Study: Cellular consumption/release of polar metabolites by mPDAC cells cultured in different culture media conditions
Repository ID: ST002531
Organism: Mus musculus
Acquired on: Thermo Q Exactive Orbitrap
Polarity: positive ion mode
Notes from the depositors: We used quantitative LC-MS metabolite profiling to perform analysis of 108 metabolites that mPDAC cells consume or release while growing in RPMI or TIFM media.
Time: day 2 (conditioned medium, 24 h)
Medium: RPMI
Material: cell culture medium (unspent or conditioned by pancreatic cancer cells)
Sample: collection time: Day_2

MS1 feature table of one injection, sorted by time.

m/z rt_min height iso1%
136.107 7.95 2.6e5 -
85.191 7.95 1.3e5 -
354.203 7.97 4.7e5 -
182.112 7.97 4.2e5 -
119.079 7.97 2.6e5 -
312.402 7.97 1.4e5 -
179.950 7.97 1.4e5 -
163.108 7.97 1.4e5 -
89.217 7.97 1.3e5 -
341.048 7.99 3.4e5 -
138.053 7.99 3.0e5 -
160.035 7.99 2.8e5 -
523.459 7.99 2.5e5 -
85.215 7.99 2.4e5 -
453.406 7.99 2.1e5 -
74.229 7.99 1.9e5 -
216.328 7.99 1.9e5 -
165.625 7.99 1.9e5 -
98.805 7.99 1.8e5 -
162.562 7.99 1.7e5 -
104.427 7.99 1.7e5 -
119.963 7.99 1.6e5 -
158.611 7.99 1.5e5 -
81.562 7.99 1.4e5 -
176.484 7.99 1.4e5 -
99.431 7.99 1.3e5 -
85.212 7.99 1.1e5 -
113.071 8.01 5.2e5 -
245.196 8.01 2.2e5 -
350.419 8.01 2.0e5 -
211.764 8.01 1.9e5 -
119.329 8.01 1.9e5 -
71.073 8.01 1.8e5 -
221.040 8.01 1.8e5 -
360.177 8.01 1.6e5 -
146.713 8.01 1.6e5 -
227.562 8.01 1.5e5 -
73.610 8.01 1.4e5 -
205.904 8.01 1.4e5 -
201.666 8.01 1.4e5 -
102.889 8.01 1.3e5 -
72.699 8.01 1.2e5 -
85.262 8.01 1.2e5 -
71.069 8.03 5.4e5 -
142.134 8.03 3.4e5 -
328.163 8.03 2.9e5 -
159.470 8.03 2.7e5 -
250.888 8.03 2.2e5 -
469.812 8.03 2.2e5 -
309.149 8.03 2.2e5 -
424.001 8.03 2.1e5 -
586.861 8.03 2.1e5 -
184.730 8.03 2.0e5 -
437.017 8.03 2.0e5 -
359.220 8.03 1.9e5 -
301.950 8.03 1.9e5 -
92.482 8.03 1.9e5 -
232.648 8.03 1.8e5 -
197.556 8.03 1.8e5 -
506.434 8.03 1.8e5 -
168.776 8.03 1.8e5 -
128.709 8.03 1.7e5 -
103.912 8.03 1.6e5 -
111.360 8.03 1.5e5 -
81.207 8.03 1.4e5 -
395.815 8.03 1.4e5 -
86.420 8.03 1.3e5 -
638.332 8.03 1.3e5 -
80.151 8.03 1.2e5 -
87.603 8.03 1.2e5 -
98.002 8.03 1.2e5 -
121.095 8.05 4.3e5 -
121.077 8.05 4.3e5 -
121.101 8.05 3.6e5 -
662.515 8.05 3.0e5 -
121.068 8.05 2.8e5 -
245.125 8.05 2.8e5 -
306.031 8.05 2.7e5 -
159.587 8.05 2.4e5 -
294.447 8.05 2.4e5 -
192.272 8.05 2.0e5 -
237.908 8.05 1.9e5 -
271.362 8.05 1.8e5 -
149.337 8.05 1.8e5 -
133.073 8.05 1.8e5 -
188.445 8.05 1.7e5 -
144.157 8.05 1.7e5 -
85.261 8.05 1.6e5 -
112.087 8.05 1.6e5 -
79.115 8.05 1.6e5 -
85.193 8.05 1.6e5 -
85.199 8.05 1.5e5 -
82.646 8.05 1.4e5 -
88.810 8.05 1.4e5 -
97.533 8.05 1.3e5 -
155.739 8.05 1.3e5 -
90.458 8.05 1.3e5 -
332.176 8.07 5.5e5 -
333.170 8.07 3.2e5 -
753.777 8.07 2.1e5 -
73.076 8.07 1.8e5 -
384.583 8.07 1.7e5 -
256.783 8.07 1.7e5 -
173.116 8.07 1.7e5 -
287.221 8.07 1.7e5 -
264.964 8.07 1.6e5 -
107.608 8.07 1.6e5 -
411.563 8.07 1.5e5 -
90.043 8.07 1.5e5 -
74.210 8.07 1.4e5 -
88.789 8.07 1.4e5 -
98.952 8.07 1.4e5 -
75.486 8.07 1.3e5 -
74.238 8.07 1.3e5 -
116.098 8.09 3.6e5 -
166.108 8.09 3.5e5 -
287.153 8.09 3.2e5 -
116.043 8.09 2.7e5 -
350.414 8.09 2.1e5 -
74.218 8.09 1.7e5 -
85.206 8.09 1.6e5 -
219.134 8.09 1.6e5 -
442.248 8.09 1.5e5 -
152.945 8.09 1.4e5 -
332.186 8.09 1.4e5 -
106.000 8.09 1.4e5 -
71.804 8.09 1.3e5 -
443.245 8.11 5.0e5 -
865.326 8.11 2.3e5 -
160.097 8.11 2.0e5 -
262.067 8.11 1.8e5 -
167.121 8.11 1.7e5 -
306.182 8.11 1.2e5 -
437.232 8.13 4.4e5 -
159.526 8.13 3.5e5 -
527.098 8.13 2.6e5 -
504.266 8.13 1.4e5 -
443.169 8.15 3.9e5 -
638.122 8.15 2.4e5 -
666.305 8.15 2.0e5 -
508.223 8.15 1.7e5 -
177.116 8.15 1.7e5 -
613.194 8.15 1.6e5 -
201.088 8.15 1.5e5 -
130.087 8.15 1.4e5 -
471.102 8.15 1.3e5 -
123.103 8.15 1.2e5 -
366.131 8.15 1.1e5 -
425.232 8.15 1.0e5 -
140.082 8.17 4.3e5 -
556.235 8.17 4.1e5 -
170.093 8.17 2.9e5 -
343.147 8.17 2.8e5 -
250.052 8.17 2.6e5 -
189.124 8.17 2.6e5 -
674.291 8.17 2.2e5 -
424.029 8.17 1.8e5 -
122.072 8.19 6.2e5 -
322.168 8.19 6.1e5 -
367.129 8.19 5.0e5 -
278.098 8.19 4.0e5 -
667.304 8.19 3.1e5 -
448.124 8.19 2.9e5 -
503.243 8.19 2.7e5 -
360.124 8.19 2.5e5 -
675.288 8.19 2.5e5 -
342.195 8.19 2.2e5 -
366.187 8.19 2.2e5 -
104.061 8.19 1.8e5 -
614.191 8.19 1.8e5 -
158.082 8.19 1.4e5 -
285.049 8.19 1.2e5 -
228.124 8.19 9.4e4 -
526.192 8.19 9.2e4 -
212.140 8.21 4.7e5 -
258.053 8.21 3.2e5 -
193.095 8.21 3.0e5 -
305.154 8.21 2.5e5 -
163.098 8.21 2.4e5 -
216.067 8.21 1.9e5 -
400.245 8.21 1.7e5 -
526.101 8.21 1.4e5 -
186.096 8.21 1.4e5 -
118.065 8.21 1.4e5 -
365.192 8.21 1.3e5 -
80.392 8.21 1.0e5 -
603.162 8.21 9.8e4 -
149.024 8.21 8.9e4 -
260.059 8.21 7.9e4 -
261.122 8.23 5.9e5 19
337.161 8.23 3.0e5 -
426.228 8.23 2.7e5 -
159.528 8.23 2.5e5 -
505.263 8.23 2.5e5 -
423.124 8.23 2.4e5 -
212.106 8.23 2.3e5 -
137.083 8.23 2.2e5 -
273.091 8.23 2.1e5 -
205.128 8.23 1.7e5 -
164.071 8.23 1.6e5 -
302.148 8.23 1.4e5 -
692.168 8.23 1.3e5 -
227.133 8.23 1.3e5 -
335.035 8.23 1.1e5 -
199.108 8.23 1.0e5 -
443.142 8.23 9.1e4 -
305.035 8.23 8.9e4 -
79.990 8.23 8.8e4 -
276.145 8.23 8.5e4 -
226.046 8.25 3.8e5 -
119.050 8.25 3.0e5 -
393.170 8.25 2.8e5 -
275.105 8.25 2.3e5 -
346.140 8.25 2.1e5 -
164.101 8.25 1.9e5 -
391.163 8.25 1.8e5 -
215.095 8.25 1.7e5 -
168.069 8.25 1.1e5 -
212.081 8.25 1.1e5 -
170.118 8.25 8.5e4 -
162.077 8.25 8.1e4 -
201.160 8.25 7.7e4 -
144.103 8.25 6.6e4 -
133.073 8.25 5.9e4 -
183.079 8.27 2.2e5 -
212.085 8.27 2.2e5 -
257.170 8.27 1.2e5 -
137.060 8.27 1.1e5 -
182.057 8.27 6.9e4 -
103.567 8.27 6.4e4 -
151.087 8.27 6.0e4 -
115.048 8.27 5.1e4 -
291.169 8.29 5.5e5 -
283.053 8.29 4.8e5 -
362.026 8.29 4.4e5 -
206.082 8.29 1.5e5 -
361.030 8.29 1.2e5 -
213.095 8.29 1.2e5 -
288.204 8.29 1.1e5 -
271.143 8.29 1.1e5 -
440.004 8.29 7.1e4 -
267.119 8.31 3.2e5 -
315.159 8.31 2.6e5 31
145.098 8.31 1.9e5 -
327.128 8.31 1.7e5 -
384.009 8.31 1.3e5 -
226.181 8.31 9.8e4 -
130.060 8.31 7.4e4 -
865.303 8.31 7.0e4 -
400.739 8.31 6.3e4 -
130.985 8.31 5.9e4 -
105.068 8.31 5.8e4 -
134.082 8.33 2.0e5 -
262.145 8.33 9.8e4 -
260.198 8.33 8.9e4 -
180.045 8.33 7.2e4 -
383.219 8.33 7.1e4 -
350.327 8.33 6.8e4 -
276.109 8.33 5.5e4 -
208.128 8.33 5.2e4 -
142.117 8.33 4.6e4 -
305.177 8.34 4.1e5 -
212.106 8.34 1.7e5 -
249.137 8.34 1.1e5 -
294.156 8.34 1.0e5 -
252.156 8.34 8.6e4 -
300.244 8.34 8.3e4 -
256.176 8.34 6.3e4 -
213.143 8.34 4.9e4 -
328.013 8.34 4.9e4 -
258.182 8.34 4.7e4 -
250.140 8.36 2.5e5 -
342.203 8.36 1.1e5 -
212.129 8.36 8.4e4 -
197.054 8.36 6.4e4 -
86.097 8.36 6.0e4 -
226.141 8.38 1.3e5 -
155.107 8.38 7.4e4 -
680.480 8.38 7.0e4 -
224.134 8.38 5.6e4 -
177.088 8.40 5.7e4 -
282.119 8.42 1.1e5 -
161.097 8.42 9.0e4 -
638.098 8.42 6.6e4 -
206.103 8.42 5.5e4 -
230.125 8.45 1.1e5 -
292.153 8.45 6.9e4 -
106.075 8.45 6.8e4 -
204.124 8.45 5.3e4 -
447.279 8.45 4.6e4 -
326.197 8.45 4.5e4 -
169.137 8.47 5.9e5 -
139.018 8.47 1.3e5 -
239.150 8.47 5.4e4 -
391.962 8.47 4.6e4 -
171.138 8.47 4.4e4 -
384.158 8.49 2.3e5 -
181.100 8.49 8.6e4 -
196.119 8.49 7.5e4 -
130.062 8.49 4.9e4 -
128.082 8.49 4.8e4 -
212.106 8.51 1.2e5 -
146.118 8.51 8.6e4 -
225.099 8.51 6.4e4 -
264.168 8.51 6.3e4 -
237.137 8.51 5.7e4 -
212.150 8.51 4.6e4 -
360.325 8.51 4.5e4 -
402.885 8.51 4.4e4 -
184.109 8.53 7.9e4 -
138.092 8.53 6.0e4 -
226.083 8.55 1.3e5 -
279.102 8.55 6.7e4 -
299.157 8.55 4.9e4 -
240.176 8.57 1.6e5 -
229.094 8.57 6.1e4 -
251.076 8.57 5.9e4 -
92.071 8.57 5.0e4 -
223.158 8.59 3.6e5 -
233.115 8.59 1.2e5 -
168.947 8.59 7.0e4 -
638.111 8.59 5.4e4 -
227.140 8.59 5.2e4 -
141.079 8.59 4.8e4 -
295.173 8.61 2.1e5 -
330.171 8.61 1.3e5 -
182.132 8.61 1.2e5 -
244.080 8.61 7.3e4 -
203.140 8.61 5.3e4 -
284.136 8.61 5.3e4 -
234.186 8.61 4.4e4 -
171.121 8.61 4.4e4 -
203.053 8.63 3.8e5 -
180.116 8.65 3.6e5 -
176.092 8.65 1.3e5 -
147.023 8.65 1.1e5 -
398.173 8.65 9.9e4 -
274.188 8.65 8.9e4 -
218.103 8.65 7.0e4 -
294.119 8.65 6.9e4 -
192.087 8.65 5.5e4 -
147.081 8.65 5.2e4 -
610.264 8.65 5.0e4 -
171.105 8.65 4.5e4 -
372.292 8.67 2.4e5 -
175.108 8.67 1.6e5 -
318.130 8.67 1.3e5 -
243.110 8.67 1.2e5 -
172.070 8.67 1.1e5 -
348.178 8.67 8.9e4 -
285.225 8.67 8.8e4 -
255.147 8.67 8.4e4 -
310.096 8.67 7.4e4 -
292.104 8.67 7.3e4 -
951.158 8.67 7.3e4 -
292.086 8.67 6.6e4 -
168.097 8.67 6.5e4 -
170.067 8.69 5.7e5 -
86.060 8.69 3.5e5 -
173.093 8.69 1.9e5 -
256.082 8.69 1.2e5 -
228.099 8.69 9.5e4 -
76.031 8.69 6.7e4 -
108.069 8.69 5.2e4 -
149.027 8.71 3.4e5 -
188.036 8.71 2.3e5 -
252.140 8.71 1.8e5 -
186.650 8.71 7.8e4 -
395.167 8.71 7.3e4 -
215.035 8.71 7.1e4 -
156.040 8.71 5.6e4 -
149.111 8.71 5.5e4 -
401.888 8.71 5.1e4 -
243.128 8.71 4.6e4 -
162.097 8.73 1.4e5 -
171.078 8.73 9.5e4 -
261.139 8.75 1.1e5 -
322.911 8.75 1.1e5 -
238.072 8.75 9.2e4 -
951.046 8.77 7.0e4 -
90.055 8.77 6.8e4 -
319.172 8.77 5.1e4 -
198.124 8.77 4.6e4 -
399.892 8.77 4.5e4 -
156.077 8.79 4.1e5 -
950.824 8.79 9.0e4 -
89.071 8.79 6.3e4 -
173.104 8.79 5.1e4 -
145.986 8.79 4.6e4 -
216.124 8.79 4.4e4 -
128.954 8.81 4.3e5 -
400.888 8.81 1.8e5 -
217.111 8.81 1.2e5 -
234.118 8.81 9.9e4 -
247.130 8.81 8.6e4 -
174.097 8.81 7.0e4 -
234.919 8.81 5.6e4 -
236.129 8.81 5.0e4 -
211.089 8.81 4.6e4 -
146.082 8.83 2.7e5 -
